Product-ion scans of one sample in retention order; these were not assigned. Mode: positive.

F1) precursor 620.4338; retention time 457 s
ms2 <- data.frame(mz_values = c(540.447, 523.420, 545.402, 541.446, 524.422, 133.085, 542.459, 570.369, 614.937, 617.289, 313.305, 618.289, 177.111, 283.254, 427.254, 213.113, 265.161, 377.186),
  intensity_values = c(1000, 363, 318, 301, 112, 84, 79, 79, 73, 63, 62, 62, 58, 53, 50, 45, 42, 42))

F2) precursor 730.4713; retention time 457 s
ms2 <- data.frame(mz_values = c(633.454, 634.457, 635.459, 615.444, 337.101, 636.468, 629.496, 727.436, 628.491),
  intensity_values = c(1000, 259, 77, 75, 43, 33, 32, 21, 20))

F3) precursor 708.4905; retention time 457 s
ms2 <- data.frame(mz_values = c(628.498, 629.500, 611.469, 612.500, 633.456, 630.506, 705.499, 365.137, 191.107, 367.147, 705.331, 366.146, 125.099, 97.101, 247.116, 250.182, 252.057, 130.966),
  intensity_values = c(1000, 377, 248, 179, 112, 106, 106, 100, 90, 65, 61, 59, 57, 55, 51, 51, 49, 47))

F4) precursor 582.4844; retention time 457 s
ms2 <- data.frame(mz_values = c(283.262, 565.429, 284.264, 501.379, 567.443, 502.371, 133.083, 368.247, 371.222, 562.521, 566.422, 327.212, 503.385, 579.364, 580.453, 221.131, 265.103, 149.059),
  intensity_values = c(1000, 420, 160, 139, 126, 123, 97, 92, 89, 89, 84, 73, 73, 73, 73, 66, 66, 63))

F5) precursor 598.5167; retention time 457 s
ms2 <- data.frame(mz_values = c(581.464, 371.230, 582.462, 133.085, 177.115, 299.291, 221.136, 595.391, 175.132, 233.182, 327.205, 378.200, 343.320, 596.421, 255.269, 265.164, 548.354, 585.457),
  intensity_values = c(1000, 451, 434, 341, 341, 270, 230, 217, 164, 150, 150, 150, 146, 137, 133, 133, 133, 115))

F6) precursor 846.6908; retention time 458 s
ms2 <- data.frame(mz_values = c(231.196, 173.152, 551.430, 721.506, 174.162, 295.195, 289.229, 829.640, 367.271, 843.581, 331.217, 347.275, 381.317, 458.321, 682.636, 479.318, 829.072, 405.328),
  intensity_values = c(1000, 848, 424, 382, 373, 348, 288, 288, 263, 246, 237, 229, 229, 229, 220, 212, 212, 204))

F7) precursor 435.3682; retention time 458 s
ms2 <- data.frame(mz_values = c(399.325, 371.329, 381.313, 353.320, 400.331, 417.336, 372.334, 419.337, 418.342, 205.193, 433.337, 382.316, 119.087, 133.101, 287.202, 191.107, 131.082, 372.203),
  intensity_values = c(1000, 439, 386, 381, 321, 314, 155, 122, 119, 116, 114, 98, 96, 87, 84, 81, 75, 68))

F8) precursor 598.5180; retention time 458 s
ms2 <- data.frame(mz_values = c(581.462, 582.466, 133.085, 301.212, 371.228, 177.113, 299.293, 592.916, 583.466, 221.141, 593.429, 584.471, 595.368, 343.321, 441.312, 441.237, 455.338, 298.241),
  intensity_values = c(1000, 569, 292, 204, 189, 169, 164, 133, 126, 106, 106, 96, 91, 83, 81, 70, 70, 68))

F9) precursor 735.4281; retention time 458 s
ms2 <- data.frame(mz_values = c(615.446, 634.459, 616.447, 633.453, 635.466, 655.503, 283.116, 617.450, 733.491, 265.102, 636.462, 124.991, 656.492, 391.282, 461.308, 571.415, 142.937, 285.283),
  intensity_values = c(1000, 486, 263, 259, 259, 155, 129, 124, 102, 96, 92, 80, 80, 71, 67, 67, 65, 65))

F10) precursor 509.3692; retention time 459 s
ms2 <- data.frame(mz_values = c(283.175, 239.236, 257.247, 427.343, 493.410, 265.168, 507.327, 507.371, 109.100, 457.822, 506.369, 491.323, 215.124, 467.806, 471.353, 299.297, 95.086, 177.094),
  intensity_values = c(1000, 961, 871, 845, 831, 585, 520, 520, 481, 468, 442, 377, 364, 351, 338, 325, 312, 312))

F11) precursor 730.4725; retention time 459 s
ms2 <- data.frame(mz_values = c(633.455, 634.457, 615.444, 635.466, 630.506, 629.502, 399.324, 651.426, 337.110),
  intensity_values = c(1000, 437, 98, 58, 29, 25, 24, 21, 20))

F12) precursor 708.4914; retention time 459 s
ms2 <- data.frame(mz_values = c(628.500, 629.502, 611.478, 633.451, 630.506, 612.474, 365.136, 688.425, 508.038, 123.086, 298.277, 301.211, 342.190, 519.361, 631.505, 705.462, 133.086, 340.959),
  intensity_values = c(1000, 380, 242, 202, 120, 84, 72, 64, 58, 54, 50, 50, 50, 50, 50, 50, 48, 48))

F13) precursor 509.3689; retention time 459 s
ms2 <- data.frame(mz_values = c(493.412, 283.177, 427.342, 428.347, 133.086, 299.293, 449.308, 177.112, 266.176, 506.369, 405.359, 284.169, 494.414, 108.983, 251.064, 257.246, 337.294, 149.061),
  intensity_values = c(1000, 457, 433, 402, 323, 323, 307, 260, 236, 236, 220, 205, 205, 197, 197, 197, 197, 181))

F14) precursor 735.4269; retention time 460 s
ms2 <- data.frame(mz_values = c(615.441, 309.280, 634.460, 635.460, 616.448, 633.449, 656.488, 655.500, 243.118, 435.312, 631.454, 427.300, 567.447, 403.767, 648.342, 108.084, 321.120, 468.249),
  intensity_values = c(1000, 585, 470, 364, 336, 327, 244, 235, 171, 161, 143, 124, 124, 120, 115, 111, 111, 111))

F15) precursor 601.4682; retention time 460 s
ms2 <- data.frame(mz_values = c(599.489, 593.419, 598.487, 133.087, 592.920, 581.461, 117.092, 339.289, 599.363, 455.338, 441.335, 377.198, 582.467, 102.068, 598.724, 141.119, 313.309, 411.329),
  intensity_values = c(1000, 900, 814, 650, 586, 407, 343, 293, 286, 250, 221, 214, 214, 207, 207, 200, 186, 186))

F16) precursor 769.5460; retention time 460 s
ms2 <- data.frame(mz_values = c(677.481, 672.526, 673.523, 767.459, 674.537, 766.459, 365.136, 678.475, 765.525, 628.421, 693.459, 150.102, 562.365, 133.088, 430.243, 161.119, 194.125, 309.276),
  intensity_values = c(1000, 827, 319, 110, 106, 80, 78, 72, 66, 62, 62, 54, 48, 46, 46, 44, 44, 44))

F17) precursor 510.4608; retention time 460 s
ms2 <- data.frame(mz_values = c(493.566, 494.569, 283.265, 177.167, 133.128, 495.570, 405.482, 343.425, 221.207, 161.169, 135.134, 205.189, 284.267, 449.531, 178.176, 221.169, 369.299),
  intensity_values = c(1000, 345, 235, 146, 121, 60, 48, 38, 33, 32, 31, 30, 28, 23, 21, 21, 21))

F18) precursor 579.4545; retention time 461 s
ms2 <- data.frame(mz_values = c(571.093, 133.128, 571.597, 574.072, 572.101, 441.366, 573.573, 177.167, 567.475, 383.365, 562.700, 574.660, 146.144, 203.195, 117.129, 377.333, 488.020, 577.595),
  intensity_values = c(1000, 522, 397, 277, 266, 228, 223, 179, 179, 163, 163, 158, 152, 152, 141, 141, 141, 141))

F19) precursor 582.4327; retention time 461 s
ms2 <- data.frame(mz_values = c(580.112, 580.614, 579.608, 571.092, 571.592, 574.074, 133.127, 262.328, 572.099, 177.170, 450.421, 573.577, 333.298, 423.364, 572.584, 113.096, 87.075, 551.627),
  intensity_values = c(1000, 573, 566, 281, 236, 182, 148, 122, 107, 97, 88, 86, 75, 75, 67, 64, 58, 58))

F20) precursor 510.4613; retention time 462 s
ms2 <- data.frame(mz_values = c(493.567, 494.570, 283.265, 133.128, 495.569, 177.166, 221.207, 117.130, 191.170, 205.185, 399.345, 195.182, 240.229, 449.524, 467.939, 455.317, 206.193, 246.188),
  intensity_values = c(1000, 289, 206, 124, 91, 88, 71, 51, 45, 39, 36, 35, 32, 32, 30, 29, 28, 28))

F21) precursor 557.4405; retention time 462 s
ms2 <- data.frame(mz_values = c(549.072, 549.576, 133.126, 372.221, 554.634, 555.637, 550.076, 223.132, 371.221, 551.544, 373.223, 102.097, 552.048, 355.176, 339.396, 224.135, 177.170, 225.133),
  intensity_values = c(1000, 648, 385, 376, 368, 360, 335, 284, 284, 239, 226, 218, 218, 180, 155, 146, 138, 138))

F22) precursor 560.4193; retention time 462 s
ms2 <- data.frame(mz_values = c(558.090, 557.591, 558.591, 549.574, 549.072, 133.127, 550.073, 551.552, 552.051, 124.119, 177.170, 377.329, 437.417, 221.207, 551.085, 328.887, 134.126, 251.745),
  intensity_values = c(1000, 957, 442, 293, 275, 197, 190, 186, 116, 80, 80, 77, 73, 64, 64, 61, 57, 57))

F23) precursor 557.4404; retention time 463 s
ms2 <- data.frame(mz_values = c(548.900, 549.402, 551.374, 133.087, 551.883, 177.112, 373.102, 102.070, 526.889, 124.082, 225.059, 222.148, 555.367, 320.177, 527.398, 555.304, 555.585, 121.102),
  intensity_values = c(1000, 875, 497, 419, 304, 293, 246, 236, 194, 188, 173, 162, 152, 147, 147, 147, 147, 141))

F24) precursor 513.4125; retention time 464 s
ms2 <- data.frame(mz_values = c(504.874, 507.350, 505.376, 177.090, 507.851, 133.085, 505.876, 499.233, 384.236, 313.310, 510.444, 377.192, 210.116, 506.376, 227.128, 511.375, 393.257, 105.033),
  intensity_values = c(1000, 398, 385, 357, 196, 158, 151, 111, 88, 79, 71, 69, 67, 65, 61, 60, 53, 52))

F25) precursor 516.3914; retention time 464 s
ms2 <- data.frame(mz_values = c(513.387, 513.888, 505.375, 177.090, 504.876, 514.388, 507.351, 133.086, 505.875, 507.857, 105.034, 177.113, 506.376, 357.332, 481.348, 313.308, 377.198, 496.352),
  intensity_values = c(1000, 912, 900, 895, 696, 660, 528, 403, 403, 331, 232, 196, 196, 177, 174, 141, 135, 130))

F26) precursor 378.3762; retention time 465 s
ms2 <- data.frame(mz_values = c(151.097, 361.330, 133.086, 362.332, 339.183, 357.195, 241.067, 140.983, 299.296, 253.078, 142.938, 179.098, 341.308, 255.088, 152.101, 160.973, 201.008, 111.113),
  intensity_values = c(1000, 438, 224, 133, 111, 91, 89, 59, 57, 56, 52, 52, 52, 49, 43, 39, 39, 37))

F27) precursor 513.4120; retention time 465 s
ms2 <- data.frame(mz_values = c(504.874, 505.375, 177.091, 507.351, 133.085, 507.850, 505.882, 105.034, 508.356, 102.067, 499.235, 227.128, 313.310, 213.112, 511.265, 377.196, 498.387, 326.709),
  intensity_values = c(1000, 594, 558, 339, 293, 214, 212, 125, 108, 103, 101, 87, 87, 84, 79, 75, 72, 70))

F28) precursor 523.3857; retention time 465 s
ms2 <- data.frame(mz_values = c(521.217, 521.343, 211.090, 421.267, 485.246, 485.375, 221.140, 483.350, 287.283, 478.092, 285.247, 403.719, 133.086, 311.283, 367.221, 521.413, 95.088, 240.927),
  intensity_values = c(1000, 171, 75, 70, 65, 65, 63, 63, 58, 58, 56, 56, 53, 53, 53, 53, 51, 51))

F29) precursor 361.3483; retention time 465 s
ms2 <- data.frame(mz_values = c(163.076, 105.034, 151.096, 321.222, 106.037, 137.134, 251.117, 133.072, 241.106, 267.269, 152.101, 164.080, 359.140, 339.231),
  intensity_values = c(1000, 215, 120, 65, 62, 57, 57, 54, 54, 54, 52, 52, 52, 43))

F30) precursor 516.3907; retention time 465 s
ms2 <- data.frame(mz_values = c(313.273, 483.365, 245.138, 177.091, 513.888, 513.384, 227.126, 504.877, 507.354, 505.376, 501.378, 484.367, 377.197, 505.869, 392.746, 514.380, 499.237, 435.204),
  intensity_values = c(1000, 917, 893, 865, 785, 760, 562, 490, 431, 413, 281, 257, 243, 205, 184, 177, 156, 153))

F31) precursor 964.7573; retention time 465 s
ms2 <- data.frame(mz_values = c(947.692, 948.709, 523.356, 441.229, 922.041, 169.128, 949.690, 952.205, 961.610, 962.530, 97.066, 962.672, 683.530, 211.096, 589.408, 665.505, 160.950, 161.119),
  intensity_values = c(1000, 604, 586, 342, 306, 270, 270, 270, 270, 252, 243, 243, 225, 216, 216, 216, 207, 207))

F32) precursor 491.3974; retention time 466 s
ms2 <- data.frame(mz_values = c(482.860, 483.362, 485.337, 485.838, 133.086, 483.862, 362.221, 373.207, 177.112, 370.734, 484.366, 221.139, 269.288, 357.331, 373.716, 474.350, 460.855, 486.340),
  intensity_values = c(1000, 523, 263, 161, 157, 140, 111, 108, 97, 97, 91, 80, 70, 70, 70, 61, 55, 55))

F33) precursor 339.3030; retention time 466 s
ms2 <- data.frame(mz_values = c(337.102, 104.982, 227.033, 293.172, 169.058, 168.111, 203.027, 269.103, 287.168, 321.213, 152.999, 241.077, 337.310),
  intensity_values = c(1000, 71, 71, 68, 64, 61, 61, 61, 61, 61, 58, 51, 48))

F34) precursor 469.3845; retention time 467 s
ms2 <- data.frame(mz_values = c(460.847, 461.347, 463.326, 463.825, 461.849, 133.086, 464.329, 351.200, 348.723, 276.151, 340.211, 427.319, 177.110, 462.349, 221.140, 175.014, 452.839, 351.706),
  intensity_values = c(1000, 379, 346, 161, 159, 105, 85, 76, 71, 60, 52, 52, 41, 41, 39, 38, 36, 33))

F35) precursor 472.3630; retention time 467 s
ms2 <- data.frame(mz_values = c(463.325, 461.349, 463.828, 469.862, 460.847, 461.850, 469.361, 133.085, 340.211, 351.199, 470.362, 340.713, 464.322, 177.113, 439.342, 178.110, 166.091, 348.721),
  intensity_values = c(1000, 445, 379, 353, 338, 241, 167, 154, 136, 126, 126, 125, 89, 78, 78, 73, 70, 66))

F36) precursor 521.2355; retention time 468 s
ms2 <- data.frame(mz_values = c(245.138, 227.128, 313.274, 483.364, 228.131, 314.279, 484.369, 246.141, 177.091, 283.175, 479.389, 247.144, 215.127, 309.268, 507.435, 508.508, 125.090, 171.100),
  intensity_values = c(1000, 950, 945, 569, 416, 337, 312, 243, 218, 203, 183, 163, 158, 144, 134, 119, 114, 104))

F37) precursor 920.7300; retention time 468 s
ms2 <- data.frame(mz_values = c(677.974, 789.987, 321.929, 565.962, 319.934, 657.970, 790.985, 177.091, 339.940, 545.957, 431.947, 247.933, 433.944, 675.982, 453.947, 248.916, 545.236, 377.193),
  intensity_values = c(1000, 777, 482, 326, 253, 198, 193, 188, 182, 169, 159, 147, 147, 142, 134, 131, 129, 127))

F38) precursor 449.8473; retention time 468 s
ms2 <- data.frame(mz_values = c(441.314, 441.813, 438.835, 442.315, 329.186, 439.334, 447.350, 439.835, 318.691, 329.692, 221.146, 318.199, 447.852, 340.206, 326.709, 430.818, 97.101, 430.321),
  intensity_values = c(1000, 769, 429, 293, 247, 234, 229, 211, 188, 177, 141, 139, 136, 116, 113, 108, 105, 105))

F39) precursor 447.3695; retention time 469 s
ms2 <- data.frame(mz_values = c(441.312, 438.835, 439.334, 329.187, 441.817, 318.200, 445.367, 269.286, 439.832, 442.309, 445.251, 149.023, 199.143, 440.336, 221.148, 233.073, 274.165, 199.122),
  intensity_values = c(1000, 934, 535, 313, 294, 195, 165, 116, 109, 109, 109, 99, 96, 96, 92, 89, 89, 86))

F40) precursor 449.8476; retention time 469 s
ms2 <- data.frame(mz_values = c(441.313, 441.815, 439.333, 442.320, 447.346, 439.839, 329.186, 438.838, 329.686, 275.167, 442.819, 318.196, 293.172, 177.093, 447.847, 144.078, 318.138, 353.321),
  intensity_values = c(1000, 768, 491, 486, 446, 395, 373, 311, 265, 237, 237, 232, 203, 192, 186, 169, 158, 158))

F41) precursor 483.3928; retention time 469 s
ms2 <- data.frame(mz_values = c(171.100, 481.361, 189.108, 227.130, 436.367, 239.148, 249.136, 177.084, 177.098, 97.066, 319.238, 462.322, 466.369, 107.085, 165.164, 239.235, 347.247, 398.845),
  intensity_values = c(1000, 957, 805, 761, 761, 587, 543, 522, 522, 500, 500, 478, 478, 457, 457, 457, 457, 457))

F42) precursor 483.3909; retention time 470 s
ms2 <- data.frame(mz_values = c(481.368, 436.368, 171.102, 480.382, 435.360, 227.128, 189.112, 481.290, 195.119, 125.096, 239.148, 480.336, 445.367, 239.237, 405.356, 166.091, 177.114, 215.130),
  intensity_values = c(1000, 988, 940, 857, 785, 690, 500, 488, 464, 440, 428, 417, 405, 369, 345, 333, 333, 333))

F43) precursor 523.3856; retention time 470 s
ms2 <- data.frame(mz_values = c(521.215, 507.430, 227.130, 377.294, 177.094, 283.172, 518.377, 392.744, 431.372, 517.885, 479.403, 265.163, 271.260, 307.195, 381.304, 399.337, 427.367, 97.101),
  intensity_values = c(1000, 176, 161, 136, 124, 118, 111, 108, 96, 96, 93, 87, 77, 77, 77, 77, 74, 68))

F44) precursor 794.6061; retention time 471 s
ms2 <- data.frame(mz_values = c(790.614, 791.613, 792.619, 750.364, 463.250, 765.877, 791.898, 791.524, 243.157, 373.243, 597.511, 784.504, 201.115, 263.235, 782.606, 265.097, 314.309, 521.239),
  intensity_values = c(1000, 597, 279, 159, 149, 149, 144, 134, 129, 129, 129, 124, 119, 119, 119, 114, 114, 114))

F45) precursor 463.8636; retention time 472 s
ms2 <- data.frame(mz_values = c(383.313, 384.315, 272.199, 149.022, 173.153, 455.329, 455.832, 223.067, 452.859, 272.702, 219.141, 233.176, 157.102, 202.168, 237.155, 454.384, 328.271, 115.110),
  intensity_values = c(1000, 353, 220, 197, 177, 160, 153, 127, 93, 90, 80, 80, 77, 77, 77, 77, 73, 70))

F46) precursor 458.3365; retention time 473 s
ms2 <- data.frame(mz_values = c(361.331, 151.095, 362.335, 133.087, 363.333, 107.068, 175.014, 117.089, 424.383, 456.377, 149.022, 231.049, 154.993, 173.164, 455.368, 456.278, 86.102, 115.109),
  intensity_values = c(1000, 453, 372, 126, 99, 56, 51, 42, 42, 42, 39, 39, 37, 37, 37, 37, 35, 35))

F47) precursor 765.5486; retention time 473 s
ms2 <- data.frame(mz_values = c(365.133, 473.296, 764.035, 273.097, 297.189, 361.328, 547.340, 157.082, 220.131, 383.755, 401.071, 133.083, 233.177, 245.136, 311.183, 408.315, 449.266, 453.253),
  intensity_values = c(1000, 966, 897, 793, 793, 759, 759, 724, 724, 724, 724, 690, 690, 690, 690, 690, 690, 690))

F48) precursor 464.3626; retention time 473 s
ms2 <- data.frame(mz_values = c(383.313, 384.316, 455.331, 385.318, 455.832, 173.153, 243.177, 115.109, 214.156, 359.256, 272.196, 117.092, 425.376, 448.384, 270.216, 149.033, 155.095, 327.749),
  intensity_values = c(1000, 426, 172, 88, 69, 68, 61, 57, 56, 55, 51, 45, 43, 40, 37, 35, 35, 35))

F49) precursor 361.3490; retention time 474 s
ms2 <- data.frame(mz_values = c(163.076, 164.078, 151.098, 105.032, 149.023, 148.039, 139.151, 176.149, 76.971, 133.091, 107.072, 110.970, 117.093, 152.101, 211.234, 302.156, 165.079, 207.052),
  intensity_values = c(1000, 329, 323, 244, 140, 82, 70, 70, 64, 64, 61, 58, 58, 58, 58, 58, 52, 49))

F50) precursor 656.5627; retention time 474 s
ms2 <- data.frame(mz_values = c(639.503, 640.506, 177.113, 357.338, 156.105, 415.256, 309.191, 401.358, 133.087, 298.184, 221.139, 400.287, 227.127, 287.151, 313.317, 112.119, 418.237, 376.244),
  intensity_values = c(1000, 698, 208, 203, 193, 182, 177, 161, 151, 151, 146, 141, 135, 135, 135, 130, 130, 125))

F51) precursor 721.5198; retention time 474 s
ms2 <- data.frame(mz_values = c(719.522, 177.090, 178.098, 123.045, 642.511, 105.037, 190.102, 313.330, 410.293, 583.294, 95.049, 145.085, 153.096, 359.313, 442.264, 251.046, 695.469, 703.445),
  intensity_values = c(1000, 928, 857, 738, 690, 619, 595, 595, 595, 595, 571, 547, 547, 547, 547, 523, 523, 523))

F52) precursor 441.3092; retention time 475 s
ms2 <- data.frame(mz_values = c(361.329, 151.096, 133.085, 362.337, 363.337, 134.087, 144.081, 407.355, 329.208, 152.101, 347.225, 235.175, 345.234, 438.838, 330.099, 139.137, 154.098, 166.085),
  intensity_values = c(1000, 540, 200, 155, 151, 121, 102, 94, 91, 87, 87, 83, 83, 83, 79, 76, 76, 76))

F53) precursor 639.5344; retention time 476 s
ms2 <- data.frame(mz_values = c(177.111, 133.087, 415.257, 313.308, 265.164, 221.138, 178.116, 357.335, 269.282, 225.255, 309.190, 595.470, 283.175, 327.201, 637.951, 111.120, 213.111, 358.334),
  intensity_values = c(1000, 853, 485, 389, 317, 246, 225, 210, 186, 144, 141, 138, 135, 135, 132, 123, 120, 108))

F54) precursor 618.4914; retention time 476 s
ms2 <- data.frame(mz_values = c(615.524, 598.483, 377.196, 125.057, 547.419, 599.479, 614.521, 275.088, 470.355, 105.037, 320.259, 469.346, 538.358, 573.430, 616.457, 311.290, 333.199, 426.297),
  intensity_values = c(1000, 525, 487, 437, 375, 362, 325, 312, 312, 300, 300, 300, 300, 300, 300, 288, 288, 288))

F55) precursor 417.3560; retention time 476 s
ms2 <- data.frame(mz_values = c(399.326, 381.317, 353.318, 354.322, 400.327, 157.101, 241.198, 259.170, 189.163, 116.064, 355.332, 382.319, 219.213, 133.098, 275.278, 91.054, 145.100, 273.183),
  intensity_values = c(1000, 711, 585, 259, 256, 252, 248, 185, 170, 156, 156, 156, 148, 141, 141, 133, 133, 133))

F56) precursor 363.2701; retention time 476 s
ms2 <- data.frame(mz_values = c(149.023, 164.076, 151.095, 361.328, 121.028, 163.077, 106.033, 319.299, 358.100, 133.102, 118.080, 129.023, 159.122, 167.040, 249.180, 150.025, 217.094, 247.138),
  intensity_values = c(1000, 469, 297, 217, 206, 194, 183, 137, 137, 131, 126, 126, 126, 120, 120, 114, 109, 109))

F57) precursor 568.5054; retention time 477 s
ms2 <- data.frame(mz_values = c(551.451, 552.456, 133.087, 327.202, 221.138, 177.112, 313.310, 357.335, 507.426, 314.313, 225.257, 358.336, 463.399, 553.459, 419.371, 265.164, 328.207, 222.145),
  intensity_values = c(1000, 374, 178, 162, 124, 110, 91, 79, 59, 56, 46, 46, 44, 44, 43, 41, 38, 29))

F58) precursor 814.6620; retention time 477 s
ms2 <- data.frame(mz_values = c(797.599, 365.153, 353.226, 798.590, 800.623, 139.158, 177.086, 577.297, 472.825, 799.590, 160.978, 125.001, 303.051, 97.101, 140.998, 255.160, 386.956, 453.270),
  intensity_values = c(1000, 569, 551, 551, 534, 500, 482, 482, 448, 448, 431, 414, 414, 396, 396, 396, 396, 396))

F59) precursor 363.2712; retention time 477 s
ms2 <- data.frame(mz_values = c(149.024, 164.077, 150.025, 151.097, 163.077, 121.028, 211.246, 159.046, 165.167, 266.146, 277.288, 91.051, 244.097, 164.119, 167.033, 243.104, 361.268, 247.132),
  intensity_values = c(1000, 194, 183, 173, 173, 167, 141, 136, 131, 120, 120, 115, 115, 105, 105, 99, 99, 94))

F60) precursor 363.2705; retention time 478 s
ms2 <- data.frame(mz_values = c(149.023, 164.079, 105.032, 121.030, 363.266, 107.074, 163.074, 167.032, 130.023, 152.032, 227.186, 133.092, 189.160, 217.903, 121.102, 169.198, 243.094, 263.035),
  intensity_values = c(1000, 142, 96, 90, 81, 73, 73, 73, 70, 70, 70, 61, 61, 61, 58, 58, 58, 58))

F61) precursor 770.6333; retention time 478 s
ms2 <- data.frame(mz_values = c(753.572, 754.573, 337.102, 163.132, 311.285, 113.130, 441.266, 383.349, 438.276, 180.138, 326.217, 469.329, 488.248, 354.232, 167.104, 175.011, 184.076, 307.170),
  intensity_values = c(1000, 520, 398, 306, 286, 265, 265, 255, 255, 245, 235, 235, 235, 224, 214, 214, 214, 214))

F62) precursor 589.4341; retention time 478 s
ms2 <- data.frame(mz_values = c(331.828, 147.077, 228.122, 107.051, 317.277, 241.149, 284.211, 345.220, 151.097, 285.214, 115.073, 121.039, 137.097, 211.136, 309.132, 314.316, 354.333, 356.057),
  intensity_values = c(1000, 962, 962, 923, 885, 847, 847, 847, 808, 808, 770, 770, 770, 770, 770, 770, 770, 770))

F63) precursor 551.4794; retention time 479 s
ms2 <- data.frame(mz_values = c(133.085, 177.112, 327.203, 221.138, 507.420, 471.365, 313.308, 472.368, 328.200, 265.159, 283.175, 463.398, 141.164, 464.409, 117.089, 269.283, 357.336, 225.259),
  intensity_values = c(1000, 861, 644, 633, 511, 505, 422, 378, 350, 344, 278, 278, 239, 239, 200, 189, 189, 183))

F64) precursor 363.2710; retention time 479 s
ms2 <- data.frame(mz_values = c(149.024, 163.076, 150.024, 105.032, 167.034, 164.079, 327.234, 106.038, 93.033, 84.021, 335.307, 133.097, 209.231, 121.028, 177.048, 310.707, 361.102, 243.100),
  intensity_values = c(1000, 194, 141, 137, 137, 123, 95, 88, 85, 74, 74, 70, 70, 67, 67, 67, 67, 63))

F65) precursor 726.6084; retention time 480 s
ms2 <- data.frame(mz_values = c(365.133, 709.543, 722.324, 710.543, 177.112, 711.545, 133.084, 366.140, 339.321, 265.160, 383.357, 283.156, 345.173, 351.271, 723.511, 223.206, 460.287, 181.011),
  intensity_values = c(1000, 637, 310, 278, 262, 225, 203, 203, 187, 150, 139, 134, 134, 134, 134, 128, 128, 123))

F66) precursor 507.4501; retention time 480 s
ms2 <- data.frame(mz_values = c(133.086, 427.338, 177.112, 283.174, 463.398, 428.342, 239.146, 313.311, 195.121, 221.135, 97.101, 155.182, 467.803, 141.116, 178.112, 134.091, 357.340, 429.349),
  intensity_values = c(1000, 927, 574, 525, 405, 312, 244, 229, 192, 135, 125, 114, 96, 94, 91, 88, 83, 83))

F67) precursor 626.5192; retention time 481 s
ms2 <- data.frame(mz_values = c(623.329, 624.332, 400.228, 161.096, 579.962, 377.190, 141.112, 440.268, 193.149, 215.136, 300.299, 513.718, 161.076, 175.127, 233.158, 297.210, 330.302, 435.351),
  intensity_values = c(1000, 596, 312, 266, 266, 248, 239, 229, 211, 211, 211, 211, 202, 202, 193, 193, 193, 193))

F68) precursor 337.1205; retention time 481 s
ms2 <- data.frame(mz_values = c(249.055, 304.306, 98.961, 290.879, 335.212),
  intensity_values = c(1000, 1000, 950, 950, 700))

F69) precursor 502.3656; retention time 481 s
ms2 <- data.frame(mz_values = c(405.357, 406.361, 195.122, 422.383, 407.363, 141.113, 177.108, 133.086, 177.091, 423.389),
  intensity_values = c(1000, 264, 99, 77, 66, 38, 26, 24, 22, 21))

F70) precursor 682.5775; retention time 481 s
ms2 <- data.frame(mz_values = c(665.521, 666.516, 133.086, 415.250, 679.441, 177.109, 221.140, 383.356, 365.136, 265.167, 339.324, 217.164, 353.217, 277.288, 603.435, 680.444, 680.745, 135.051),
  intensity_values = c(1000, 540, 365, 300, 275, 270, 270, 200, 195, 165, 160, 155, 155, 150, 125, 120, 120, 115))

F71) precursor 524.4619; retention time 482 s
ms2 <- data.frame(mz_values = c(507.425, 283.175, 508.428, 522.221, 521.213, 313.309, 133.086, 443.313, 177.112, 357.335, 283.256, 509.429, 221.138, 269.288, 419.363, 444.317, 169.193, 314.318),
  intensity_values = c(1000, 283, 196, 153, 150, 122, 93, 90, 87, 82, 63, 63, 57, 57, 55, 55, 47, 47))

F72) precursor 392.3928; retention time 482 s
ms2 <- data.frame(mz_values = c(151.096, 375.346, 376.345, 133.087, 152.099, 251.046, 313.308, 107.072, 225.254, 150.026, 314.318, 134.087, 269.289, 175.148, 377.345, 89.060, 99.124, 111.119),
  intensity_values = c(1000, 739, 188, 171, 127, 121, 84, 79, 79, 68, 61, 55, 52, 43, 43, 39, 39, 39))

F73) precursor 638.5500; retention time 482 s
ms2 <- data.frame(mz_values = c(621.492, 622.500, 221.139, 177.111, 141.114, 227.201, 133.088, 371.226, 395.370, 125.134, 283.280, 135.105, 171.104, 244.166, 301.182, 529.275, 623.496, 117.093),
  intensity_values = c(1000, 334, 180, 177, 137, 120, 110, 107, 97, 93, 83, 80, 77, 77, 77, 77, 77, 73))

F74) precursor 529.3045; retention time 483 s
ms2 <- data.frame(mz_values = c(526.456, 146.091, 449.384, 380.165, 227.123, 233.070, 527.354, 91.057, 245.139, 397.298, 408.403, 155.142, 253.141, 450.412, 107.084, 225.254, 230.141, 361.264),
  intensity_values = c(1000, 882, 882, 794, 764, 706, 706, 676, 618, 618, 618, 588, 588, 588, 559, 559, 559, 559))

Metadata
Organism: Homo sapiens
Acquired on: maXis
This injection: material: skin swab
Dataset: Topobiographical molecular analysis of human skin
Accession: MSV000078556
